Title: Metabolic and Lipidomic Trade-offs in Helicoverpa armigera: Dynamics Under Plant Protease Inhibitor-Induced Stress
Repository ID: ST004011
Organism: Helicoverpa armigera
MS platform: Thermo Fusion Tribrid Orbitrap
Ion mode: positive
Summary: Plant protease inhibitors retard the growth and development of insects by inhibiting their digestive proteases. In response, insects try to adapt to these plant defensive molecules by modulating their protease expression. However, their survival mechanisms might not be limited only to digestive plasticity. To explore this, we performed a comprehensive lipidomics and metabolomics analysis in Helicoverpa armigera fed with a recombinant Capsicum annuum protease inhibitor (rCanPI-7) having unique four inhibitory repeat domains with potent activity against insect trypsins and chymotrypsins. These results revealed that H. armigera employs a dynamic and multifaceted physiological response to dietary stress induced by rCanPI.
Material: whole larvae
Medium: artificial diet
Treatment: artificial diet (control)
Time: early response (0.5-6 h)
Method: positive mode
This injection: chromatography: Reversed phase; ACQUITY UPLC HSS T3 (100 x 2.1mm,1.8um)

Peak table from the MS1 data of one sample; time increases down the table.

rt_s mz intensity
245 860.596 5.9e4
245 507.291 4.5e4
245 392.290 4.0e4
247 472.272 1.0e5
249 392.311 5.0e4
249 295.261 4.5e4
249 383.313 4.5e4
251 570.454 3.4e5
253 468.306 4.4e4
254 335.253 4.0e4
256 526.428 3.6e5
256 536.367 8.9e4
256 446.417 4.2e4
258 374.300 3.3e5
258 505.253 5.5e4
260 352.319 5.9e5
260 439.234 1.4e5
260 510.397 6.2e4
260 575.208 5.1e4
262 482.402 4.7e5
262 701.456 1.3e5
262 424.373 1.3e5
262 337.271 1.3e5
262 507.221 1.3e5
262 696.501 1.1e5
262 703.472 9.8e4
262 731.539 6.9e4
262 323.256 5.2e4
262 440.371 3.7e4
263 380.347 4.2e5
263 358.355 3.2e5
263 355.282 1.9e5
263 358.379 1.9e5
263 263.235 1.5e5
263 358.349 1.1e5
263 358.385 7.9e4
263 864.627 6.3e4
263 321.277 5.3e4
263 464.311 4.3e4
263 466.371 4.3e4
263 417.259 3.8e4
265 534.448 7.5e5
265 359.355 8.6e4
265 732.542 7.4e4
265 666.430 4.7e4
265 359.382 4.3e4
267 438.376 3.5e5
267 408.290 2.3e5
267 344.314 8.0e4
267 366.295 6.7e4
267 483.341 4.6e4
267 430.272 4.5e4
267 358.390 4.2e4
269 623.345 7.6e4
269 422.345 3.9e4
271 309.201 1.0e5
273 394.350 2.0e5
273 861.544 1.7e5
274 393.237 2.6e5
274 358.380 1.3e5
274 377.324 9.2e4
274 746.479 6.8e4
274 358.345 3.9e4
274 379.270 3.7e4
276 751.435 6.6e4
276 372.308 6.1e4
280 333.238 9.3e5
280 261.220 1.6e5
280 427.300 1.5e5
280 356.314 1.5e5
280 481.362 1.1e5
280 425.296 8.2e4
280 423.359 6.5e4
282 830.550 3.7e5
282 328.282 2.0e5
282 349.212 1.7e5
282 992.552 1.7e5
282 287.220 1.4e5
282 846.544 1.4e5
282 328.355 1.2e5
282 575.256 6.7e4
282 702.459 6.3e4
282 350.324 5.6e4
282 986.593 5.0e4
282 1007.522 3.7e4
283 300.288 4.5e5
283 322.269 5.8e4
287 821.513 1.4e5
287 315.239 1.1e5
287 315.264 9.8e4
287 355.366 9.0e4
287 337.219 7.1e4
287 315.267 5.1e4
287 594.360 4.9e4
287 796.545 3.7e4
289 360.308 8.0e5
289 332.277 7.3e5
289 301.235 7.0e5
289 241.178 3.9e5
289 651.477 3.6e5
289 359.288 1.9e5
289 811.527 1.7e5
289 346.293 1.3e5
289 527.377 3.7e4
291 337.221 6.6e4
291 337.223 4.4e4
292 337.244 5.2e4
292 776.568 4.7e4
294 695.388 1.0e6
294 973.528 3.3e5
294 430.386 5.7e4
294 721.533 5.6e4
296 681.339 4.5e5
298 682.359 5.8e5
298 675.257 2.1e5
298 701.470 1.4e5
298 968.572 1.4e5
298 668.344 1.2e5
298 629.499 7.0e4
298 428.388 4.1e4
298 700.443 4.0e4
298 537.330 3.8e4
300 812.539 7.7e5
300 814.555 7.4e5
300 727.270 3.2e5
300 836.537 3.1e5
300 834.521 2.6e5
300 747.401 2.2e5
300 831.553 1.9e5
300 413.335 1.7e5
300 698.516 1.5e5
300 694.485 1.3e5
300 702.490 1.2e5
300 657.432 9.1e4
300 575.256 7.0e4
300 794.529 5.3e4
300 1063.595 4.7e4
300 795.258 4.5e4
300 427.387 4.4e4
300 700.310 4.4e4
300 669.428 4.4e4
301 387.308 7.4e5
301 443.274 4.2e5
301 422.345 3.9e5
301 828.534 2.2e5
301 405.318 2.1e5
301 656.469 1.7e5
301 631.451 1.6e5
301 495.287 1.5e5
301 852.532 1.5e5
301 256.262 9.8e4
301 638.459 9.5e4
301 450.352 9.0e4
301 613.440 9.0e4
301 642.491 8.3e4
301 850.516 6.6e4
301 445.251 6.4e4
301 643.415 5.8e4
301 542.319 5.7e4
301 770.493 5.6e4
301 435.316 5.6e4
301 670.485 5.0e4
301 651.417 4.9e4
301 667.412 4.9e4
301 743.515 4.3e4
303 550.383 4.8e5
303 288.920 2.6e5
303 572.365 1.5e5
303 647.447 9.8e4
303 661.425 9.7e4
303 483.271 8.1e4
303 544.334 7.3e4
303 492.881 6.3e4
303 627.419 5.6e4
303 424.277 4.7e4
303 356.907 4.7e4
303 653.433 4.3e4
303 719.516 3.7e4
305 584.470 2.0e5
305 832.505 8.6e4
305 380.314 7.0e4
305 414.865 4.1e4
307 810.523 3.2e5
307 650.436 8.0e4
307 378.332 4.9e4
307 516.296 3.8e4
309 326.303 5.6e5
309 372.345 4.7e5
309 348.285 1.2e5
309 699.440 9.4e4
309 424.894 8.0e4
309 484.302 6.4e4
309 278.891 4.9e4
309 394.327 4.2e4
310 540.444 2.6e5
310 614.337 1.1e5
310 562.323 4.9e4
310 560.868 4.4e4
310 682.324 3.9e4
312 482.321 8.1e5
